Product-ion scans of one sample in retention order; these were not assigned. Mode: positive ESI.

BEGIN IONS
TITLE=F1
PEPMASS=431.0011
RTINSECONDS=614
158.9930 100
429.3389 48
227.0034 42
415.3611 36
429.4164 35
429.3848 34
90.9944 33
187.0343 25
259.0599 21
363.3638 21
373.3880 21
247.2887 21
319.2773 21
374.2770 21
147.0709 20
292.2200 20
203.1361 20
235.1710 20
269.0474 20
416.3543 20
119.1068 19
215.1820 19
373.3303 19
153.0788 19
302.8632 19
373.2746 19
313.3372 18
390.3811 18
END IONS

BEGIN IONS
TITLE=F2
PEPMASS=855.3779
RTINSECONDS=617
494.6780 100
495.6820 46
853.7782 32
227.0048 22
242.9722 21
851.7849 15
405.3101 14
185.1653 13
446.9820 13
313.0490 13
377.3475 13
375.4048 12
526.3933 12
361.0959 12
448.0951 12
251.1787 11
461.4873 11
642.9679 11
751.7438 11
251.2165 11
300.1229 11
342.0964 11
432.1855 11
466.6542 11
467.0327 11
568.3679 11
671.5480 11
852.8329 11
END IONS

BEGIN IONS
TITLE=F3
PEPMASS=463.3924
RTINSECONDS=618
461.3991 100
461.4684 95
389.3334 67
305.2725 50
120.1198 46
261.2083 46
409.2830 43
125.0873 42
335.3522 42
202.2003 38
233.1239 38
401.4005 38
320.0823 37
407.3966 37
200.2492 37
273.2098 37
277.2020 37
434.4893 37
158.9975 36
321.2300 36
235.1798 35
401.2489 35
219.1848 34
387.2977 34
153.0506 33
165.1192 33
347.2630 33
407.2520 33
END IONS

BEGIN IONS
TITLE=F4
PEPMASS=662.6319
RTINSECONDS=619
226.9977 100
659.6833 77
495.6702 62
343.3234 57
405.3983 54
660.7106 52
242.2809 50
494.6857 50
627.6760 50
660.0895 50
660.6695 50
215.1960 50
321.2407 50
291.1971 48
342.2989 48
115.1082 47
130.0351 46
255.0548 46
322.9411 45
99.1204 43
492.1429 42
340.3940 40
344.2904 40
177.0943 39
227.2052 39
228.1814 39
327.1109 39
368.9564 39
END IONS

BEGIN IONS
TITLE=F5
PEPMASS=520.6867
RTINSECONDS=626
520.6937 100
518.4492 12
518.4813 12
517.5272 10
518.6803 9
500.6042 9
293.2356 8
518.5367 8
251.1792 8
518.5198 8
517.5734 7
461.4611 6
307.2188 6
482.3645 6
518.7981 5
401.3604 5
305.1998 5
126.1412 5
449.3217 5
517.7287 5
279.1446 5
323.2419 5
518.5749 5
403.3608 5
136.1404 5
235.1834 5
486.3835 5
517.4786 5
END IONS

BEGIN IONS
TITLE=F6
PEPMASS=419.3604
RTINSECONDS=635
419.3644 100
417.3836 46
417.3401 33
375.3324 24
417.3064 22
137.1716 16
115.0947 15
241.2249 14
305.2087 13
403.4006 13
209.1161 13
255.2353 13
273.1662 13
322.2676 12
235.1457 12
303.2293 12
251.1433 12
221.1225 12
263.2152 12
332.4011 12
375.3059 12
153.1369 11
163.1836 11
179.1024 11
200.9030 11
359.3224 11
374.9045 11
323.2188 11
END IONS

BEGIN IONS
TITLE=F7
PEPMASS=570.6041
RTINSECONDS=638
570.6103 100
226.9970 42
567.5973 13
568.6295 8
298.9686 7
277.1541 7
435.3478 6
295.3622 6
111.1049 6
424.8725 6
234.2882 6
500.4900 6
179.1806 6
216.9771 6
357.3096 6
567.7565 6
214.1598 5
502.6047 5
352.2258 5
356.2080 5
365.2925 5
385.2606 5
501.4553 5
501.5720 5
135.0789 5
142.1152 5
229.0083 5
323.3326 5
END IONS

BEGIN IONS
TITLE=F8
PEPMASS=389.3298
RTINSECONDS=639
389.3323 100
387.3170 24
329.2227 8
387.4370 8
344.2965 8
47.9402 8
342.2865 8
219.1823 7
273.2190 7
255.2959 7
259.1907 7
149.0584 7
261.1620 7
331.2737 7
179.1399 7
189.1244 7
387.3743 7
255.1736 7
309.1020 7
329.2769 7
123.0672 7
231.1765 7
261.1974 7
328.2628 6
177.1288 6
253.1252 6
331.3280 6
335.2271 6
END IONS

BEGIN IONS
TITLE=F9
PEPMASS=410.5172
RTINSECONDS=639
158.1838 100
256.3191 70
159.1927 46
285.2052 44
131.1045 43
134.8827 42
172.2070 42
349.2751 41
149.1265 40
309.2245 39
297.0917 37
371.2572 37
139.0712 37
189.2038 37
125.1589 36
221.1552 35
284.3554 35
279.2132 34
352.2643 34
181.1140 33
327.2466 33
287.2560 33
363.2569 33
189.0642 32
408.4238 32
285.3565 31
291.2982 31
351.2824 31
END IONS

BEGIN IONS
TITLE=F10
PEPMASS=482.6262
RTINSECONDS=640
480.6517 100
256.3104 30
228.2773 26
448.7672 23
479.3997 23
479.5128 20
291.1793 18
157.1109 18
223.1458 17
427.2753 17
370.2521 17
177.1315 17
222.1735 16
309.2220 16
448.8768 16
410.2198 16
412.3027 16
407.2862 15
347.2723 15
349.2373 15
389.4613 15
419.9565 15
141.0003 15
297.2324 15
392.4129 15
401.4943 15
468.1449 15
242.2959 14
END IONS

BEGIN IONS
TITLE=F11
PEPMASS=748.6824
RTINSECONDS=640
494.6750 100
320.2170 76
338.2314 39
747.0021 39
496.6682 34
508.6866 31
710.5373 31
495.6761 26
709.5306 26
744.6905 22
745.6431 21
746.7265 21
687.6622 19
251.1615 18
226.9985 18
450.3797 17
554.5332 17
711.5269 17
347.2932 17
739.1976 17
337.0162 16
211.1338 16
253.1637 16
390.3900 16
679.7044 16
123.1071 15
509.6964 15
234.8811 15
END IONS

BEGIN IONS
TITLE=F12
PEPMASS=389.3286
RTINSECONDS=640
389.3326 100
333.3466 13
331.2585 11
303.2940 9
123.1098 7
359.2784 7
263.1932 7
237.1953 7
151.1904 6
285.2498 6
321.3012 6
108.1049 6
306.2191 6
165.1735 6
385.8530 6
255.1695 5
316.2406 5
191.1092 5
199.0572 5
210.2035 5
331.3435 5
369.9622 5
270.7448 5
287.1962 5
333.2544 5
123.1477 5
152.0998 5
157.0914 5
END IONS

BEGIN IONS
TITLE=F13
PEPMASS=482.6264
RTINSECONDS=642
480.6590 100
227.0220 20
137.0880 15
193.1280 15
441.2195 14
210.1710 13
111.1088 13
123.0673 13
227.0010 13
480.3975 13
123.1424 12
261.1365 12
332.2353 12
386.4124 12
417.3230 12
256.3186 12
298.2358 12
309.2881 12
235.1765 12
249.1980 12
279.1837 12
317.3138 12
393.7244 12
214.1721 11
233.0719 11
256.1747 11
271.0916 11
322.1256 11
END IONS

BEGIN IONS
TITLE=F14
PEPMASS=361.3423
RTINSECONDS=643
359.2736 100
158.9989 90
262.2151 81
216.9894 78
302.2089 78
124.1095 77
247.1514 67
287.2059 67
300.3053 64
255.2103 61
359.2369 61
219.1528 58
223.1458 58
305.2269 58
165.1241 57
305.2697 57
164.1587 54
227.0044 54
259.2262 54
345.2398 54
301.2063 52
343.3083 52
221.1670 51
121.1428 48
118.9988 46
247.1817 46
346.3132 45
217.1360 43
END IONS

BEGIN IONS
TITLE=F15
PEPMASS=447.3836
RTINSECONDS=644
445.4309 100
333.2857 76
391.3005 74
445.3448 73
445.4616 69
445.3862 65
263.2356 62
227.0041 55
385.3893 55
137.0821 53
123.1053 52
193.1314 52
264.2538 52
401.3758 52
235.1773 50
135.0746 49
221.1708 49
319.2600 49
329.2030 49
387.4082 49
279.1514 48
353.3219 48
389.3735 47
293.2427 46
403.4138 46
249.2366 45
262.2773 45
291.2181 45
END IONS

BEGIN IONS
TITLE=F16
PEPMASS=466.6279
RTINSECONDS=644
464.4074 100
135.1086 77
463.4100 51
464.5662 44
237.1647 42
109.1291 40
164.1159 40
123.0699 39
215.1831 39
239.1530 39
169.0845 39
209.1284 39
221.1234 38
133.1269 37
253.2023 37
258.1770 37
392.3289 36
464.3299 36
421.3189 35
178.1426 35
291.2283 35
123.1444 34
263.2291 34
183.1398 33
203.1500 33
406.4057 33
191.1889 32
313.1588 32
END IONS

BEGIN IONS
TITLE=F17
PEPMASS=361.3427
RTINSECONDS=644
159.0000 100
226.9088 85
90.9960 79
295.1966 75
359.2747 72
313.2638 70
202.1611 69
345.2003 69
179.1029 67
227.0009 67
147.0748 66
227.0317 64
231.1834 64
323.2398 64
97.0860 63
150.1248 63
159.0062 63
275.1749 61
303.2316 61
145.1213 57
309.1176 57
275.2640 55
223.1823 54
305.2731 54
359.3275 54
345.2743 51
99.0691 49
265.1703 49
END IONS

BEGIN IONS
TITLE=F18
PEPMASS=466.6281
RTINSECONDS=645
464.4092 100
165.0887 82
463.3935 77
172.1558 71
365.2634 68
366.2455 67
163.1431 66
449.3242 66
387.3236 65
464.3335 65
421.3120 63
277.2412 58
331.1254 58
355.2520 58
221.8692 57
267.1794 57
277.1815 57
411.2891 57
303.3168 56
334.3459 56
419.3125 56
239.1337 54
322.2216 54
353.2327 54
401.3820 53
205.1631 52
349.3395 52
353.2629 52
END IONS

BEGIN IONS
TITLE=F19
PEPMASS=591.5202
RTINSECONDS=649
589.5491 100
284.3410 41
589.4709 37
588.5134 36
234.9728 35
433.4257 35
289.2668 31
121.1215 30
245.2801 30
574.7419 30
179.1389 28
192.2124 28
375.3118 28
531.5399 28
160.0807 28
283.2399 28
336.2328 28
495.2584 28
221.1148 27
256.3088 27
556.7077 27
137.0759 27
338.2688 27
477.3463 26
478.4254 26
489.3890 26
555.9612 26
588.4540 26
END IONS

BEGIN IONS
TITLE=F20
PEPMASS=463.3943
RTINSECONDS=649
461.3527 100
461.4423 85
461.4062 77
461.4179 59
251.1662 54
306.3049 44
461.2998 43
443.4223 39
237.1532 36
401.3127 34
407.2839 34
200.9919 33
269.1777 33
149.0872 32
293.2258 31
191.0992 29
233.1183 29
399.3442 29
401.3805 29
158.9931 28
350.3380 28
377.2423 28
235.1737 28
393.2868 28
193.1156 27
249.1859 27
287.3033 27
354.2346 27
END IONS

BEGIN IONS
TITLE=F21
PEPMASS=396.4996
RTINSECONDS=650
172.2029 100
158.1845 26
173.2045 10
154.1863 7
191.0544 6
318.7190 6
268.2252 6
155.1784 5
191.1397 5
249.1481 5
231.1923 5
171.8894 5
131.9958 5
394.4461 5
187.1867 5
191.0214 5
152.1738 5
330.3001 5
269.1975 5
129.1143 5
159.1865 4
303.8615 4
394.3510 4
95.1069 4
172.0669 4
98.9258 4
182.0268 4
209.1573 4
END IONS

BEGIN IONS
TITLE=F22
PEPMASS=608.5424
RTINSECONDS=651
608.5409 100
520.6745 17
605.5087 17
606.8127 17
485.2971 13
220.1417 12
435.4042 12
467.3867 12
311.3506 12
125.1309 12
323.2944 12
410.4091 12
123.1130 11
355.4019 11
228.0073 11
381.2986 11
431.3476 11
439.2837 11
463.2862 11
405.3241 11
174.1646 10
263.3156 10
507.6708 10
578.3577 10
135.1438 10
357.2505 10
174.9851 10
292.2131 10
END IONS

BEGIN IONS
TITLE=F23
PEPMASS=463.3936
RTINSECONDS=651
463.3948 100
461.4120 37
461.4519 24
461.3667 22
401.3690 19
289.1961 17
251.1693 14
235.1740 13
403.3149 12
123.0622 11
163.1439 10
215.0739 10
272.0232 10
403.3791 9
208.1453 9
295.1876 9
205.1865 9
376.4171 9
201.1127 9
137.0025 8
196.1474 8
402.3960 8
266.2273 8
347.3445 8
444.3545 8
219.1362 8
363.3219 8
189.1279 8
END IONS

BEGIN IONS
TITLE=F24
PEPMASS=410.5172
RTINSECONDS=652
158.1842 100
270.3253 46
408.5011 33
291.2816 32
191.0984 30
149.1609 30
171.0918 29
109.1261 26
253.1859 26
373.2648 25
321.1935 25
346.3087 24
408.3118 24
172.1556 23
219.2124 23
105.0153 23
222.1723 22
236.1364 22
273.2820 22
321.2220 22
242.2965 21
344.2892 20
235.1801 20
326.4048 19
159.1907 19
200.2414 19
313.2419 19
319.2487 19
END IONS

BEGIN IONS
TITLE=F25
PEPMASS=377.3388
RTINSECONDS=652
375.3145 100
323.2085 94
165.1202 89
375.3775 82
333.2694 76
344.3889 76
181.1229 67
289.2198 67
205.1552 65
208.1338 65
320.2452 65
289.1893 64
125.0797 59
148.1422 59
221.1621 58
289.0641 58
207.1786 56
377.3349 55
375.2313 53
235.1434 52
279.2935 52
279.1804 50
289.2502 50
291.2068 50
277.1554 48
321.2577 47
332.3290 47
193.1290 44
END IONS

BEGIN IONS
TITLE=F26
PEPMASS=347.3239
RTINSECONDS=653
193.2036 100
345.2502 96
262.2444 77
202.1245 73
109.0866 67
273.2162 67
155.1048 64
143.1316 60
179.1796 57
287.2328 57
289.2198 57
97.1187 56
147.1409 56
172.1060 56
233.1576 56
221.1588 54
287.2665 54
293.2688 54
152.9630 50
107.1082 49
302.1672 49
331.2648 47
123.0666 46
222.1664 46
291.2098 46
303.2199 46
347.3283 46
247.1352 36
END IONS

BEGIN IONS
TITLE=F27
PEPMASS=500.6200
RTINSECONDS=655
158.9968 100
226.9949 73
443.4125 29
498.6839 28
498.4230 27
498.5984 26
443.4438 25
295.1934 23
389.3229 20
497.6620 20
366.9914 19
137.1597 17
139.1060 17
320.2976 17
332.2155 17
159.9978 16
413.3411 16
440.4811 16
211.1615 16
237.1580 16
419.4131 16
467.4034 16
497.4432 16
138.0820 16
229.1286 15
207.1430 15
215.1719 15
361.3318 15
END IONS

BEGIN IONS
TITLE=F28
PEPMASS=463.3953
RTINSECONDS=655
463.3952 100
461.3645 20
461.4137 17
403.3673 17
461.3224 15
394.3978 14
235.1738 14
347.3219 14
403.3235 12
373.3470 12
137.1610 12
461.4521 12
407.4098 12
377.3706 11
458.9046 11
291.1718 10
347.2552 10
196.1574 10
399.3465 10
460.8340 10
123.1436 10
331.2598 9
261.2192 9
307.2173 9
291.3008 9
401.2581 9
401.3794 9
405.3313 9
END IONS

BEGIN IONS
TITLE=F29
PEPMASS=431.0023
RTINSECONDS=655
158.9974 100
226.9971 97
429.3802 47
429.4179 27
429.4595 19
373.3145 19
429.3225 19
428.3823 16
373.3887 15
333.3702 15
387.3303 14
428.4724 14
342.2747 14
124.0987 13
165.1931 13
402.3872 13
363.2147 12
217.1707 12
363.3399 12
396.0400 12
413.1792 12
133.0164 12
223.1453 12
262.2852 12
370.2589 12
132.1043 11
138.1639 11
428.3549 11
END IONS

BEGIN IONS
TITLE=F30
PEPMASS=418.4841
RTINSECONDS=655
135.1553 100
141.9635 95
235.1697 92
416.3289 85
322.2099 83
389.3857 83
291.3314 82
305.2672 82
321.3042 77
290.2826 75
416.3784 75
127.0586 73
165.0217 73
166.1564 73
207.1860 73
249.1965 73
251.1812 73
355.0483 73
171.0931 72
203.1433 72
217.0974 72
293.2064 72
353.3140 72
401.3059 72
215.1807 70
121.1233 68
190.1463 68
207.1402 68
END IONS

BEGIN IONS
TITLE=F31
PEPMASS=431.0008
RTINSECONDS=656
226.9981 100
158.9962 58
429.4262 21
429.3495 17
429.3817 16
228.0000 11
429.2726 11
151.1895 11
227.0363 10
207.1802 9
249.2286 9
177.1652 8
93.0937 8
376.0570 8
333.3098 8
181.1886 8
365.3330 8
187.1500 7
400.2737 7
333.2429 7
429.3085 7
139.1412 7
229.0050 7
371.2935 7
377.2661 7
373.3046 7
373.3406 7
201.0549 7
END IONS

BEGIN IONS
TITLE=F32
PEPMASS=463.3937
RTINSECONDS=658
463.3908 100
461.4369 13
235.1706 11
291.2879 10
461.3647 10
374.3818 9
403.3162 9
261.1380 7
375.3066 7
259.1764 7
371.3033 7
443.4358 7
193.1158 7
332.2829 7
135.1439 7
207.1776 7
317.2249 6
235.2454 6
375.2719 6
404.3638 6
179.1047 6
289.2413 6
291.2080 6
319.2924 6
435.1683 6
338.2160 6
373.3066 6
373.3783 6
END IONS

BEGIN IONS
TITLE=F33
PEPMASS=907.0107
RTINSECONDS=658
522.6957 100
499.0010 49
523.7010 33
566.9992 33
430.9950 33
226.9926 25
362.9953 23
494.6591 20
158.9923 15
903.8055 15
635.0070 15
303.2280 13
903.8694 12
271.8865 12
369.1623 12
904.7966 11
485.0654 11
399.9849 11
299.0623 10
215.0430 10
508.6730 10
228.0026 10
375.3144 10
597.4400 10
375.3761 9
641.9581 9
644.4568 9
655.6315 9
END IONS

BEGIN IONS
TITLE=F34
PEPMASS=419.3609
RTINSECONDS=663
417.3682 100
401.3723 81
417.3128 48
158.9916 44
213.0468 44
293.1894 42
209.1313 41
236.1885 40
205.1494 39
122.1133 38
263.2372 38
121.0817 36
202.1188 36
148.9628 35
279.1647 35
281.1749 35
249.2179 34
90.9748 33
215.1700 33
217.2333 33
259.2160 33
416.4886 33
197.1160 33
289.1948 33
306.1542 33
333.2876 33
416.3802 33
139.1362 32
END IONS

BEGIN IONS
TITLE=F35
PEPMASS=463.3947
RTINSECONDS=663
461.3611 100
461.4375 57
235.1704 52
461.3997 50
123.0598 48
393.2859 45
277.1860 41
158.9891 41
127.0922 36
306.2656 36
389.3364 35
401.3075 33
111.0611 32
291.2768 32
298.3614 32
408.7501 32
127.0573 32
305.2281 32
237.1280 31
397.3499 31
226.1593 31
374.4281 31
393.3171 31
251.1622 30
403.3820 30
403.4835 30
318.2518 29
460.1938 29
END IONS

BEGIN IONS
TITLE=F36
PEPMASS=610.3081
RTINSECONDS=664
355.1442 100
356.1450 48
221.1283 47
281.1081 41
267.0524 40
299.1276 38
415.1251 30
149.0744 24
357.1402 24
239.1480 22
417.1212 21
401.0707 20
240.1462 18
421.0889 18
345.0495 18
402.0554 17
285.0652 16
607.5009 16
608.5334 15
421.0643 14
167.0893 14
420.0865 13
419.0900 13
226.9980 12
607.5422 12
282.1059 12
513.5720 12
373.1616 11
END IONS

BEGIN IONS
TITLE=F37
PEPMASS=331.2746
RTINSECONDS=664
331.2766 100
329.2601 20
247.2344 18
312.1817 18
253.2262 16
106.0840 15
275.1806 15
184.1507 14
316.2392 14
273.1660 14
167.1382 13
178.1659 13
133.0556 12
111.0988 11
197.1513 11
296.2240 11
301.2295 9
189.1981 7
137.1155 6
END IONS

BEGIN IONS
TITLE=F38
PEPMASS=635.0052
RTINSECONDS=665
226.9945 100
158.9921 18
632.5275 15
216.9663 11
631.6858 9
623.1297 7
633.2458 7
121.1200 7
362.9952 7
281.2991 6
363.0106 6
431.9920 6
522.6958 6
329.2296 6
604.0884 6
109.1280 6
194.2284 6
121.0917 5
137.1537 5
319.2126 5
367.1717 5
375.2820 5
503.0790 5
241.0182 5
191.2140 5
151.1759 5
287.2290 5
351.2359 5
END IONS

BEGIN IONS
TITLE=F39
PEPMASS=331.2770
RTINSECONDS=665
331.2763 100
269.8931 16
286.1808 16
273.2158 15
184.1515 14
135.1100 13
143.1266 13
270.2300 12
273.1533 12
131.9841 11
179.0978 11
137.1187 11
269.3277 11
279.7889 11
207.1754 9
268.3127 9
228.1723 9
273.1895 9
301.2021 9
123.1049 8
161.1641 8
157.1090 7
246.2188 7
329.2585 6
125.1040 6
304.2358 4
156.8945 4
END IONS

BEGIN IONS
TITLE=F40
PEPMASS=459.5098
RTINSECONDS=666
459.5030 100
457.4137 98
393.2762 66
457.3177 66
347.1643 63
388.3419 63
108.1095 62
323.2366 62
161.1515 58
133.1139 57
327.2318 57
389.3074 57
444.4503 57
292.2909 55
390.2741 55
323.2617 54
402.2836 54
441.3690 54
207.1439 53
279.1201 52
119.1087 51
291.1962 51
329.2441 51
333.2689 51
357.2800 51
371.2902 51
401.3886 51
415.3305 51
END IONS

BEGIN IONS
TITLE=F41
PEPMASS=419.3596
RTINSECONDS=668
419.3560 100
417.3819 27
251.1366 19
195.1336 17
417.3264 16
121.0907 14
225.0755 14
264.1765 14
289.2242 13
359.3260 13
205.1175 13
264.2154 12
320.2177 12
91.0012 12
140.0703 12
111.0276 11
374.3777 11
317.2079 11
122.0871 11
288.9433 11
291.2825 11
253.1521 11
304.1887 11
321.1969 11
158.9900 10
263.2489 10
203.1457 10
217.1144 10
END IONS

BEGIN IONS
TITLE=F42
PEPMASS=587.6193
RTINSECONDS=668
585.5853 100
585.6284 97
277.2239 66
243.9841 60
193.1218 48
267.1645 48
500.1379 48
257.1550 47
233.1617 46
316.1028 46
142.0822 45
457.4486 45
207.1397 44
585.5028 44
317.3107 43
337.2136 43
431.3340 43
194.1355 42
387.2927 42
500.5519 41
384.3136 40
90.9974 39
228.9953 39
473.4916 39
197.1507 38
221.1214 38
294.1784 38
383.2374 38
END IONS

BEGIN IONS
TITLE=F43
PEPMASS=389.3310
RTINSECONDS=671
387.3095 100
179.0198 54
317.2406 36
133.9859 30
342.8224 30
387.2830 29
175.1007 27
217.1243 27
321.1952 27
150.0524 26
205.2344 26
262.1949 26
333.2406 26
305.2180 26
329.2248 25
222.1508 24
273.2027 24
149.0835 24
123.0645 23
250.2385 23
261.1900 23
315.2488 23
327.2377 23
287.2010 23
299.2180 23
256.1515 22
328.3729 22
343.2390 21
END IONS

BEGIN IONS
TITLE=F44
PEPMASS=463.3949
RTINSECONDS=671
463.3899 100
461.3584 31
461.4203 23
401.3797 18
131.0941 17
403.3250 15
392.3116 14
158.9916 13
135.0802 12
150.1694 12
181.1172 12
95.1091 11
221.1847 11
461.4321 11
337.2408 11
343.2574 11
171.0941 10
257.1815 10
165.0867 10
329.2788 10
361.3418 10
115.0943 10
386.3537 10
193.1290 10
287.2010 10
377.2843 10
90.9929 9
109.1222 9
END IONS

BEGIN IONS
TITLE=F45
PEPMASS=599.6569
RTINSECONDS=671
597.6260 100
558.6597 94
461.4423 65
559.6633 51
226.9924 46
597.5121 44
158.9905 41
241.0176 38
596.4991 38
543.5955 38
597.4439 36
217.1496 33
261.1645 33
315.2867 33
266.2033 33
335.2398 33
487.5453 32
564.4551 32
339.2350 31
363.2550 31
465.3199 31
529.4171 31
218.9642 30
223.1398 30
275.2387 30
294.9878 30
475.4125 29
218.1638 29
END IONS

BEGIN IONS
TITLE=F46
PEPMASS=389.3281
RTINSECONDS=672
389.3277 100
287.2019 15
289.1989 10
184.0677 9
207.1410 9
105.0090 9
344.4178 9
319.1734 9
129.0530 9
322.3175 9
211.1710 8
265.0168 8
281.1855 8
333.2761 8
137.1210 8
165.0764 8
149.0504 8
332.2993 8
275.1735 7
179.0311 7
305.3025 7
177.1237 7
215.1698 7
346.2265 7
371.2479 7
374.3030 7
151.1783 7
184.9247 7
END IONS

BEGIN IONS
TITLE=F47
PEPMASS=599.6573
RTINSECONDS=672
599.6563 100
558.6678 89
597.6439 56
596.4908 41
559.6802 33
597.9982 26
597.4671 24
226.9984 23
597.5972 21
597.5305 20
229.0932 19
375.3282 18
359.3258 17
494.6677 16
249.1885 16
467.4160 15
337.0951 15
121.1024 15
123.0619 15
151.1807 15
193.1578 15
252.2425 15
541.5367 15
165.0892 15
193.1255 15
203.1781 15
471.3997 15
221.1597 14
END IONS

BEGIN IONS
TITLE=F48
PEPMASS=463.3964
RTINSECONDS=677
463.4018 100
461.3765 25
461.4364 14
403.2823 12
333.2765 12
275.2263 11
189.0943 11
268.1891 10
403.3580 10
259.1971 10
235.1825 10
265.1601 10
401.3267 10
373.3125 10
277.1549 9
261.1973 9
461.4778 9
353.2325 9
109.1210 8
232.1429 8
437.3713 8
124.1145 8
153.1296 8
361.2740 8
381.2870 8
123.0612 8
125.0432 8
193.0452 8
END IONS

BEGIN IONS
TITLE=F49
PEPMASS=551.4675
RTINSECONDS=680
551.4628 100
549.4191 48
549.4586 35
549.5258 32
534.6569 28
506.6614 25
485.5466 24
195.1683 24
226.9946 24
507.6631 23
548.5037 23
548.6895 23
549.6759 22
278.2704 21
257.3238 20
497.5630 20
179.1362 20
321.2224 20
281.0598 20
536.6839 20
249.1865 19
403.3948 19
223.0878 19
235.1742 19
401.4902 19
309.2602 18
224.1742 18
228.2757 18
END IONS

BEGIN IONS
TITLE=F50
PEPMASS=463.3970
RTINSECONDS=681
463.3990 100
461.4210 40
461.3438 35
461.3833 27
461.3061 26
237.1594 23
403.3613 22
461.4509 21
393.2855 20
461.4375 18
401.3730 18
460.4825 17
137.1208 16
123.1412 16
206.1649 15
403.3893 15
293.2281 15
402.3361 14
410.4923 14
158.9930 14
221.1580 14
263.1984 14
333.2318 14
327.2095 13
406.2568 13
122.1295 13
233.1567 13
251.2125 13
END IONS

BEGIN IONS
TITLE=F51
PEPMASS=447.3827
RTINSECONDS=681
447.3801 100
179.0201 17
445.3661 17
445.4507 16
445.4181 11
445.3247 10
189.0205 8
312.2551 6
406.1164 5
148.1416 5
257.2200 5
355.2730 5
360.3408 5
263.2048 5
289.2695 5
139.1420 5
293.2336 5
359.3213 5
123.0640 5
137.1196 5
361.3919 5
138.0570 5
179.1512 5
378.3490 5
131.9770 5
235.1639 5
375.3698 5
389.2830 5
END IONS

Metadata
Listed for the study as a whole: Acropora, Porites
Instrument: maXis
Setting: Malden island
Material: coral or algae tissue disc
Extract: 70% methanol
Method: maXis qTOF positive mode
Transect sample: B
Dataset: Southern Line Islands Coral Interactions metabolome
